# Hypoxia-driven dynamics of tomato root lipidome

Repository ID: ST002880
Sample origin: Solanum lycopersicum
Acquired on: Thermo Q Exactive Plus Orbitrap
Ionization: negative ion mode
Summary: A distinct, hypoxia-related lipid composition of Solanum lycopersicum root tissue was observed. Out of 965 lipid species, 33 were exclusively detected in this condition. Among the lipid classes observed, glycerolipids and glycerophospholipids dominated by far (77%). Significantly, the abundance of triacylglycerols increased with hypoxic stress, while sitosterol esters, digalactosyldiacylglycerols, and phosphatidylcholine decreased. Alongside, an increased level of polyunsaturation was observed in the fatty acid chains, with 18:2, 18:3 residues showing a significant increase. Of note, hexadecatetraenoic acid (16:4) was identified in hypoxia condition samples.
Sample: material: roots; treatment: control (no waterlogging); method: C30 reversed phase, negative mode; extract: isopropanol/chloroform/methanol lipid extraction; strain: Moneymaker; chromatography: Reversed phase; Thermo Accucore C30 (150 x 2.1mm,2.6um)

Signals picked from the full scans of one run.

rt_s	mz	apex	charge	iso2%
1141	156.894	8.3e4	-	-
1141	160.934	7.9e4	-	-
1141	187.888	7.0e4	-	-
1141	188.887	7.0e4	-	-
1141	115.879	7.0e4	-	-
1141	214.909	6.6e4	-	-
1141	115.916	6.4e4	-	-
1142	100.924	2.4e5	-	-
1142	219.878	2.1e5	-	-
1142	221.878	1.4e5	-	-
1142	103.039	1.2e5	-	-
1143	134.920	1.0e5	-	-
1143	115.915	7.3e4	-	-
1143	274.896	6.4e4	-	-
1144	113.925	5.0e5	-	-
1144	142.928	4.2e5	-	-
1144	117.918	2.9e5	-	-
1144	114.933	2.8e5	-	-
1144	146.921	2.5e5	-	-
1144	213.910	2.1e5	-	-
1144	176.912	1.3e5	-	-
1144	101.923	7.7e4	-	-
1145	294.950	1.0e5	-	-
1145	101.940	6.9e4	-	-
1146	712.610	1.1e5	1	-
1147	826.587	1.2e5	1	-
1148	780.597	1.7e5	1	15
1150	142.928	3.5e5	-	-
1150	146.922	7.9e4	-	-
1151	113.987	5.3e5	-	-
1152	113.023	1.8e5	-	-
1152	142.928	3.4e5	-	-
1152	112.980	2.1e5	-	-
1152	112.981	1.8e5	-	-
1153	117.918	2.8e5	-	-
1153	115.915	7.1e4	-	-
1153	112.946	1.3e5	-	-
1154	113.925	4.4e5	-	-
1154	142.928	3.2e5	-	-
1154	699.589	8.2e4	1	-
1155	156.980	4.8e5	-	-
1155	113.023	1.9e5	-	-
1155	890.684	1.6e5	1	-
1155	782.524	1.1e5	1	-
1155	158.967	7.9e4	-	-
1156	113.024	1.6e5	-	-
1156	112.981	1.4e5	-	-
1157	798.581	2.0e5	1	-
1157	131.914	1.7e5	1	-
1158	113.925	3.9e5	-	-
1159	134.893	4.3e5	-	-
1159	112.980	1.7e5	-	-
1159	134.920	8.8e4	-	-
1159	176.912	2.1e5	-	-
1162	158.968	7.9e4	-	-
1163	956.665	1.1e5	1	35
1163	158.909	7.4e4	-	-
1163	115.879	6.3e4	-	-
1163	142.928	3.8e5	-	-
1163	112.981	1.6e5	-	-
1163	138.018	1.4e5	-	-
1163	115.924	8.4e4	-	-
1164	160.917	2.4e5	-	-
1164	113.023	2.2e5	-	-
1164	768.597	1.1e5	1	-
1164	117.924	1.0e5	-	-
1165	868.607	3.2e5	1	-
1165	149.936	3.1e5	-	-
1165	134.893	3.1e5	-	-
1165	117.918	3.1e5	-	-
1165	100.924	2.5e5	-	-
1165	121.028	1.5e5	1	-
1165	118.925	1.5e5	-	-
1165	134.920	1.1e5	-	-
1165	157.049	7.7e4	-	-
1165	814.587	6.5e4	1	-
1165	115.959	6.5e4	-	-
1166	879.635	1.6e5	1	20
1166	115.915	7.5e4	-	-
1167	113.925	4.6e5	-	-
1167	112.980	1.7e5	-	-
1167	158.968	8.9e4	-	-
1168	115.915	6.2e4	-	-
1170	112.946	1.6e5	-	-
1170	898.654	9.5e4	-	-
1171	113.987	5.4e5	-	-
1173	712.610	3.8e5	1	11
1173	853.619	8.7e4	1	17
1173	780.597	4.2e5	1	11
1173	113.925	4.0e5	-	-
1173	134.893	3.3e5	-	-
1173	826.587	3.2e5	1	23
1173	870.622	1.9e5	-	-
1173	113.024	1.9e5	-	-
1173	112.980	1.9e5	-	-
1173	115.915	6.6e4	-	-
1175	158.981	7.0e4	-	-
1175	113.022	1.9e5	-	-
1175	871.626	1.1e5	-	-
1175	160.892	6.2e4	-	-
1178	231.931	2.3e5	-	-
1178	158.990	9.6e4	-	-
1179	772.586	6.9e4	1	-
1179	113.023	1.8e5	-	-
1181	810.601	7.5e4	1	-
1182	248.960	2.9e5	-	-
1182	113.023	2.1e5	-	-
1182	146.922	9.1e4	-	-
1182	180.972	7.7e4	-	-
1183	112.980	2.1e5	-	-
1183	129.054	8.5e4	-	-
1183	138.018	1.4e5	-	-
1185	112.980	1.7e5	-	-
1185	113.023	2.0e5	-	-
1186	257.908	7.5e4	-	-
1187	528.450	8.0e4	-	-
1187	158.990	9.5e4	-	-
1189	112.980	2.0e5	-	-
1189	112.946	1.9e5	-	-
1189	527.447	1.9e5	-	-
1189	113.024	1.6e5	-	-
1189	228.905	1.2e5	-	-
1190	113.925	3.6e5	-	-
1190	145.049	2.3e5	-	-
1190	100.924	2.3e5	-	-
1190	873.686	1.1e5	-	-
1190	867.635	1.0e5	-	-
1190	197.962	8.1e4	-	-
1191	112.980	1.9e5	-	-
1191	142.928	3.0e5	-	-
1191	113.023	1.9e5	-	-
1192	134.894	2.3e5	-	-
1192	872.683	2.1e5	-	-
1193	213.910	1.8e5	1	-
1193	160.934	7.6e4	-	-
1193	160.891	6.6e4	-	-
1194	798.601	6.4e4	1	-
1194	146.926	9.7e4	-	-
1194	303.898	7.0e4	1	-
1195	113.925	4.5e5	-	-
1195	142.928	3.9e5	-	-
1195	158.981	8.1e4	-	-
1195	334.854	6.5e4	-	-
1195	144.928	6.2e4	-	-
1196	101.932	2.7e5	1	-
1196	130.928	1.7e5	-	-
1196	333.856	7.0e4	-	-
1196	115.915	6.9e4	-	-
1196	146.921	1.9e5	-	-
1196	112.980	1.7e5	-	-
1196	294.950	8.3e4	-	-
1197	112.981	1.8e5	-	-
1198	637.589	8.5e4	1	-
1199	902.694	2.8e5	1	20
1200	258.901	4.9e5	-	-
1200	142.928	3.5e5	-	-
1200	136.890	1.3e5	-	-
1200	160.917	2.4e5	-	-
1200	259.900	1.0e5	-	-
1201	134.893	3.8e5	-	-
1201	118.923	3.6e5	-	-
1201	100.924	2.5e5	1	29
1201	200.858	1.8e5	-	-
1201	134.921	1.0e5	-	-
1201	114.933	2.8e5	-	-
1201	117.918	2.7e5	-	-
1201	696.615	2.4e5	1	13
1201	764.602	2.2e5	1	-
1201	113.022	1.6e5	-	-
1201	145.926	8.8e4	-	-
1202	160.978	1.3e5	-	-
1202	824.618	7.9e4	1	-
1202	158.981	7.0e4	-	-
1203	112.946	1.3e5	-	-
1204	134.893	3.6e5	-	-
1204	158.909	6.4e4	-	-
1205	336.855	8.7e4	1	42
1205	112.980	2.0e5	-	-
1205	115.915	6.4e4	-	-
1206	142.928	3.6e5	-	-
1206	101.940	6.2e4	-	-
1206	113.987	5.6e5	-	-
1206	117.918	2.7e5	-	-
1206	210.916	9.3e4	-	-
1206	256.906	6.7e4	-	-
1206	317.006	6.5e4	-	-
1207	159.978	3.6e5	-	-
1207	131.914	1.9e5	-	-
1207	160.891	7.1e4	-	-
1209	149.936	2.9e5	-	-
1209	113.023	2.0e5	-	-
1210	794.613	7.7e4	1	-
1210	974.722	7.1e4	1	29
1210	159.038	6.8e4	-	-
1210	115.959	6.5e4	-	-
1211	112.980	1.7e5	-	-
1211	938.655	1.6e5	1	11
1211	984.645	1.1e5	1	36
1211	158.989	9.5e4	-	-
1211	158.967	8.1e4	-	-
